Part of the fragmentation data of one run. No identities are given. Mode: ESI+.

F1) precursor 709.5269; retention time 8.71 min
663.455 [999], 439.200 [808], 327.079 [653], 664.460 [639], 383.140 [523], 709.516 [426], 495.263 [374], 496.271 [302], 440.207 [219], 441.211 [152], 384.141 [141], 607.393 [133], 551.326 [127], 251.044 [125], 665.466 [108], 328.087 [102], 694.682 [97], 497.273 [91], 608.390 [91], 380.853 [80], 629.971 [66], 147.121 [64], 346.775 [64], 644.974 [64], 706.548 [61], 271.986 [58], 625.147 [58], 93.070 [55], 200.869 [55], 215.109 [55], 330.090 [55], 666.456 [55], 131.848 [53], 303.116 [53], 565.176 [53], 607.030 [53]

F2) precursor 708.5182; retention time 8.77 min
663.454 [999], 708.511 [910], 439.201 [606], 664.454 [584], 383.141 [519], 495.266 [357], 251.048 [234], 607.402 [227], 327.078 [198], 665.466 [193], 440.209 [179], 496.269 [174], 384.142 [142], 365.137 [115], 706.468 [106], 608.397 [91], 252.056 [79], 551.328 [66], 441.213 [53], 131.084 [51], 200.867 [51], 328.086 [51], 636.966 [49], 386.890 [47], 609.427 [47], 631.189 [47], 706.982 [47], 549.518 [45], 663.064 [45], 694.661 [45], 129.053 [42], 367.139 [42], 369.795 [42], 441.338 [42], 548.442 [42], 648.375 [42]

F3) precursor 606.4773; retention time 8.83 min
597.954 [999], 598.455 [502], 600.434 [292], 173.152 [287], 231.190 [249], 600.930 [234], 115.113 [210], 117.091 [186], 309.236 [182], 604.499 [177], 233.176 [167], 603.384 [162], 598.955 [158], 598.142 [148], 599.461 [148], 255.233 [143], 601.431 [143], 603.490 [139], 243.181 [124], 261.206 [124], 327.760 [124], 145.121 [119], 228.208 [119], 301.209 [119], 291.217 [115], 327.160 [115], 269.719 [110], 272.196 [110]

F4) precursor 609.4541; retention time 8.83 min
606.472 [999], 606.971 [799], 607.468 [439], 598.454 [339], 173.153 [232], 597.953 [225], 117.092 [218], 598.965 [178], 270.227 [175], 328.258 [157], 175.131 [150], 600.937 [136], 601.435 [111], 371.245 [107], 597.471 [107], 356.786 [100], 323.917 [89], 269.709 [86], 272.199 [86], 446.843 [86], 505.370 [86], 598.560 [86], 115.114 [82], 287.126 [82], 332.080 [82], 600.478 [82], 600.737 [82], 119.111 [79], 214.159 [79], 290.230 [79], 365.126 [79], 386.304 [79]

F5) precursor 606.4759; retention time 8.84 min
606.470 [999], 597.956 [399], 598.458 [156], 173.153 [146], 598.959 [132], 269.720 [109], 600.441 [108], 117.090 [74], 289.235 [73], 231.193 [65], 600.938 [56], 214.152 [42], 115.113 [40], 327.763 [40], 601.429 [36], 604.420 [36], 298.739 [35], 371.238 [35], 599.449 [34], 175.134 [33], 250.200 [33], 445.323 [27], 215.074 [26], 330.224 [26], 146.993 [26], 301.726 [25], 175.164 [24], 301.256 [24], 161.089 [22], 301.227 [22]

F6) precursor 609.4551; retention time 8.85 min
609.449 [999], 606.467 [841], 606.971 [634], 607.469 [408], 598.454 [299], 597.956 [246], 600.426 [188], 173.155 [171], 117.090 [147], 600.932 [102], 599.464 [92], 601.431 [87], 598.963 [85], 269.721 [83], 298.741 [81], 115.114 [77], 429.281 [62], 359.303 [60], 502.888 [58], 329.260 [56], 405.317 [56], 389.252 [55], 231.198 [53], 175.128 [49], 369.262 [49], 151.066 [47]

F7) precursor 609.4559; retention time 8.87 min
606.970 [999], 606.467 [883], 597.954 [396], 607.470 [387], 598.458 [269], 115.111 [260], 173.153 [218], 600.940 [214], 598.961 [205], 600.432 [155], 117.090 [116], 298.739 [116], 269.717 [93], 231.196 [91], 301.218 [87], 175.133 [80], 270.219 [74], 116.118 [72], 298.282 [64], 243.177 [59], 369.267 [55], 251.169 [51], 301.715 [51], 214.163 [49], 349.270 [49], 415.822 [49]

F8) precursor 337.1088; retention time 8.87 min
292.235 [999], 335.265 [884], 184.886 [768]

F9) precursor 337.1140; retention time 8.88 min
290.152 [999], 133.097 [957], 260.904 [957], 304.213 [832], 169.055 [791], 198.179 [791], 335.184 [749], 335.259 [666]

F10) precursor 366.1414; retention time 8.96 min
366.137 [999], 210.131 [134], 141.111 [114], 282.816 [104], 322.280 [104], 301.035 [99], 243.094 [69]

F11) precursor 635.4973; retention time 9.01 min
635.491 [999], 115.111 [140], 627.480 [137], 627.975 [115], 626.984 [89], 117.090 [84], 629.435 [73], 233.174 [71], 619.451 [60], 609.334 [55], 292.225 [53], 327.759 [53], 308.246 [51], 551.842 [51], 626.453 [51], 115.086 [49], 175.954 [49], 283.148 [49], 356.959 [49], 297.236 [47], 328.269 [47], 173.152 [44], 301.726 [44], 385.812 [44], 455.773 [44], 485.336 [44], 543.388 [44], 604.539 [44], 632.508 [44], 175.121 [42]

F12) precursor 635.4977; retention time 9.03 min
635.490 [999], 626.976 [235], 627.971 [146], 173.154 [133], 233.176 [82], 629.451 [81], 627.478 [80], 328.258 [74], 633.544 [60], 356.787 [58], 327.761 [53], 630.457 [49], 115.111 [48], 231.192 [44], 632.557 [42], 118.089 [41], 299.251 [38], 269.719 [37], 243.938 [36], 428.321 [33], 633.985 [32], 270.221 [31], 278.726 [31], 367.795 [31], 445.316 [31], 196.055 [29], 309.280 [29]

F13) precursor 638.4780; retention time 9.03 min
638.471 [999], 635.989 [888], 636.495 [741], 635.489 [606], 626.974 [261], 233.171 [186], 251.192 [180], 173.155 [162], 627.483 [150], 269.714 [144], 175.129 [129], 627.973 [123], 629.447 [123], 117.094 [111], 231.200 [108], 630.450 [99], 115.113 [93], 272.199 [81], 290.236 [75], 302.223 [75], 628.460 [75], 291.220 [72], 308.245 [72], 544.400 [72], 558.414 [69], 635.826 [69], 243.945 [66]

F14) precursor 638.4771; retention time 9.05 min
638.469 [999], 635.990 [879], 635.488 [839], 636.489 [558], 626.976 [255], 117.092 [153], 627.975 [142], 629.447 [126], 627.486 [124], 231.195 [119], 289.234 [90], 115.112 [87], 173.154 [81], 629.949 [72], 269.725 [62], 233.172 [53], 429.277 [52], 630.454 [52], 299.243 [48], 241.204 [45], 174.154 [43], 272.196 [40], 301.217 [39], 405.327 [38], 635.828 [38], 243.172 [36], 347.282 [36], 562.905 [36], 634.350 [36]

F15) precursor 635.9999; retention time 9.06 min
173.154 [999], 231.197 [640], 269.722 [534], 115.113 [484], 214.156 [480], 175.131 [446], 635.993 [446], 289.238 [404], 272.703 [309], 174.153 [290], 328.763 [290], 117.091 [282], 185.133 [271], 627.475 [263], 270.220 [240], 298.742 [240], 272.192 [202], 291.217 [198], 626.976 [191], 301.728 [175], 405.319 [172], 234.178 [168], 328.269 [160], 243.177 [153], 233.175 [149], 307.251 [149], 308.238 [145], 629.448 [137], 347.284 [130], 407.332 [130], 481.372 [126], 357.771 [122], 629.954 [122]

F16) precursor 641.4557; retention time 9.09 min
638.468 [999], 638.971 [838], 637.968 [726], 639.469 [320], 629.954 [135], 638.573 [85], 629.463 [83], 638.387 [69], 214.153 [66], 273.194 [66], 244.169 [64], 315.171 [64], 630.473 [64], 369.257 [59], 619.119 [59], 122.107 [57], 330.231 [57], 272.212 [55], 289.232 [55], 329.217 [55], 578.985 [55], 233.188 [52], 243.178 [52], 544.348 [52], 181.048 [50], 253.206 [50], 327.146 [50], 535.133 [50], 638.794 [50], 115.112 [47], 117.087 [47], 367.920 [47], 578.679 [47], 639.613 [47]

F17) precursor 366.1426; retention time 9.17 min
366.138 [999], 151.120 [97], 305.175 [90], 184.886 [82], 284.816 [82], 105.037 [79], 129.987 [79], 347.186 [79], 141.119 [75], 229.195 [75], 340.198 [75], 175.135 [71], 197.922 [71], 363.207 [71], 107.968 [64]

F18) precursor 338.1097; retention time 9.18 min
338.108 [999], 191.139 [389], 169.203 [370], 336.234 [240]

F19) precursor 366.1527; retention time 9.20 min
243.099 [999], 210.755 [741], 123.941 [709], 151.093 [709], 255.210 [644], 330.181 [644], 364.166 [644], 246.107 [612]

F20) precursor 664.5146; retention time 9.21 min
664.513 [999], 656.500 [191], 269.715 [142], 656.004 [120], 173.153 [108], 349.267 [88], 661.441 [80], 662.573 [80], 302.247 [65], 117.084 [63], 658.491 [63], 365.772 [60], 578.708 [60], 472.907 [57], 660.456 [57], 193.159 [54], 231.194 [54], 243.175 [54], 311.224 [54], 403.158 [54], 532.896 [54], 551.328 [54], 661.487 [54], 662.153 [54], 356.794 [51], 661.623 [48], 661.836 [48], 658.976 [46], 662.515 [43]

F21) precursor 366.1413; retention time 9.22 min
366.139 [999], 243.100 [212], 179.104 [149], 123.937 [132], 241.201 [132], 300.225 [126], 184.065 [121]

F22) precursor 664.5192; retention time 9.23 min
664.511 [999], 655.997 [119], 117.089 [107], 656.490 [102], 173.152 [81], 658.971 [81], 115.112 [79], 658.475 [77], 656.992 [68], 269.725 [64], 289.242 [54], 657.495 [53], 176.145 [46], 213.168 [45], 649.115 [45], 239.127 [43], 661.811 [43], 662.454 [41], 185.137 [40], 385.807 [40], 652.366 [40], 656.593 [40], 659.490 [40], 135.107 [38], 661.464 [38], 158.971 [36], 447.406 [36], 659.980 [36], 231.194 [35], 449.237 [35], 455.347 [35], 494.806 [35], 656.078 [35]

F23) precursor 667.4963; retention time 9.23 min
665.013 [999], 665.514 [972], 664.509 [945], 667.486 [814], 115.112 [168], 174.159 [144], 173.151 [130], 656.497 [130], 656.007 [123], 656.992 [120], 233.174 [113], 269.721 [106], 327.751 [92], 664.903 [92], 337.281 [89], 414.833 [89], 273.184 [86], 251.188 [79], 270.215 [79], 311.295 [79], 658.473 [79], 155.092 [75], 214.156 [75], 624.561 [75], 658.971 [75], 294.933 [72], 369.363 [72], 481.390 [72], 295.251 [68], 309.129 [68], 429.320 [68], 283.275 [65], 600.229 [65]

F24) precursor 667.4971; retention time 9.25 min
664.509 [999], 667.492 [692], 665.011 [655], 665.513 [450], 173.153 [149], 655.999 [146], 656.495 [146], 233.172 [92], 115.111 [70], 231.197 [67], 298.742 [63], 658.987 [62], 117.088 [53], 301.221 [48], 657.004 [46], 657.492 [44], 291.220 [43], 659.477 [43], 664.438 [40], 175.129 [39], 174.156 [34]

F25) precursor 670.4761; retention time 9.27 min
667.489 [999], 666.990 [863], 667.991 [426], 668.496 [275], 670.477 [225], 173.152 [201], 659.484 [145], 658.976 [142], 231.197 [124], 658.475 [106], 232.201 [103], 115.115 [98], 215.159 [95], 357.110 [77], 272.195 [74], 295.275 [74], 97.100 [71], 123.113 [71], 283.260 [65], 307.259 [65], 311.294 [65], 407.364 [65], 667.690 [65], 667.887 [65], 429.288 [62], 139.075 [59], 256.183 [59], 329.177 [59], 638.407 [59]

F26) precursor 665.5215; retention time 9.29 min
173.152 [999], 214.154 [614], 243.176 [382], 269.722 [329], 231.195 [313], 289.241 [276], 233.175 [273], 270.220 [270], 174.158 [230], 117.091 [214], 665.520 [214], 175.133 [208], 270.725 [195], 115.113 [192], 298.739 [189], 234.179 [161], 655.991 [152], 656.495 [152], 232.199 [143], 366.287 [143], 482.369 [143], 227.201 [140], 203.159 [136], 115.074 [130], 241.197 [130], 250.205 [130], 348.294 [121], 429.265 [121], 272.197 [115], 538.428 [115], 301.217 [112], 327.756 [112], 405.324 [109], 656.977 [109]

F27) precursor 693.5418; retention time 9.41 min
691.511 [999], 687.504 [749], 173.155 [517], 522.915 [446], 380.938 [428], 135.049 [410], 269.715 [374], 354.847 [374], 116.078 [357], 292.232 [357], 426.352 [357], 685.557 [357], 117.094 [339], 175.136 [339], 192.947 [339], 264.258 [339], 387.301 [339], 685.027 [339], 685.516 [303], 691.465 [303], 689.640 [250]

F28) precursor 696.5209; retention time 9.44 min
693.534 [999], 694.033 [988], 685.018 [322], 173.152 [269], 694.531 [266], 686.013 [146], 693.626 [108], 684.433 [101], 685.521 [101], 209.089 [97], 299.740 [97], 327.225 [94], 365.782 [94], 420.314 [90], 300.280 [86], 328.766 [86], 157.124 [82], 339.739 [82], 115.111 [79], 187.153 [79], 427.300 [79], 447.356 [79], 514.029 [79], 117.093 [75], 130.989 [75], 251.189 [75]

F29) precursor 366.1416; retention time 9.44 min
366.139 [999], 123.082 [156], 243.099 [128], 244.109 [106], 129.989 [95]

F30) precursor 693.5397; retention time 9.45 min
693.530 [999], 685.026 [187], 173.157 [136], 115.111 [122], 691.505 [100], 685.521 [84], 686.026 [84], 117.091 [78], 691.545 [64], 356.790 [53], 159.139 [49], 692.016 [49], 298.742 [47], 241.200 [45], 501.876 [45], 272.190 [40], 521.806 [40], 686.999 [40], 137.134 [38], 174.167 [38], 402.132 [38], 407.315 [38], 429.283 [38], 683.524 [38], 165.164 [36]

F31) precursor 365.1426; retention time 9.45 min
158.967 [999], 195.126 [766], 165.085 [700], 174.013 [700], 284.055 [666], 243.101 [566]

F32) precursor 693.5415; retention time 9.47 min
693.531 [999], 173.154 [81], 115.112 [79], 685.019 [77], 117.090 [71], 233.180 [70], 686.019 [61], 685.518 [60], 255.236 [37], 175.139 [35], 283.270 [32], 174.157 [30], 687.994 [30], 407.317 [29], 307.241 [27], 567.433 [27], 231.195 [26], 357.767 [25], 671.208 [25], 687.494 [25], 688.600 [25], 190.154 [23], 269.717 [23], 176.130 [22], 298.745 [22], 369.263 [22], 650.514 [22]

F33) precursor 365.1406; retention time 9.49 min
365.136 [999], 348.320 [45], 99.045 [34], 115.079 [34], 243.098 [34], 363.215 [26]

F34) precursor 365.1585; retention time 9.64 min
133.088 [999], 90.979 [951], 243.099 [951], 319.222 [951], 109.106 [904], 226.952 [904], 363.236 [856]

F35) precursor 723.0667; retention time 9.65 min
721.316 [999], 173.155 [716], 714.033 [551], 283.268 [522], 714.534 [522], 233.171 [507], 721.536 [477], 417.319 [447], 721.469 [447], 115.116 [432], 706.503 [417], 720.637 [417], 666.745 [387], 520.690 [358], 715.023 [358], 721.207 [358], 720.216 [328], 109.063 [313], 312.294 [313], 580.368 [313], 702.632 [313], 717.503 [313], 161.132 [298], 451.364 [298], 511.238 [298], 538.427 [298], 714.407 [298]

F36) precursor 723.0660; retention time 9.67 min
721.325 [999], 173.158 [880], 714.043 [641], 117.094 [567], 678.522 [537], 716.523 [462], 283.264 [403], 719.891 [358], 721.497 [358], 129.093 [343], 278.278 [343], 384.934 [328], 556.869 [328], 579.415 [328], 719.619 [328], 720.045 [328], 289.245 [313], 709.484 [313], 714.526 [313], 118.098 [298], 189.160 [298], 269.720 [298]

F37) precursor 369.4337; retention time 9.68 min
324.328 [999], 367.141 [815], 282.950 [788], 115.079 [736], 322.009 [631], 127.995 [552], 219.060 [552], 284.102 [500], 336.248 [500], 364.838 [500], 367.201 [473]

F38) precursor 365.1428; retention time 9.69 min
243.100 [999], 203.054 [827], 209.159 [758], 127.151 [724], 129.994 [654], 363.252 [654]

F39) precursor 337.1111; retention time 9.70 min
335.234 [999], 334.839 [800], 209.026 [759]

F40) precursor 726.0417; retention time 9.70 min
173.154 [999], 722.551 [497], 214.155 [470], 723.056 [459], 243.177 [351], 115.109 [308], 298.736 [270], 715.039 [237], 330.238 [232], 231.197 [221], 251.188 [216], 269.723 [211], 722.336 [211], 723.564 [200], 714.543 [189], 716.511 [189], 405.319 [184], 272.705 [167], 347.290 [162], 233.173 [157], 215.182 [151], 215.153 [146], 368.760 [140], 403.266 [140], 117.090 [135], 270.220 [135], 290.225 [135], 307.751 [135], 504.857 [135], 505.331 [135]

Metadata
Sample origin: Homo sapiens
Acquired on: maXis
Material: skin swab
Dataset: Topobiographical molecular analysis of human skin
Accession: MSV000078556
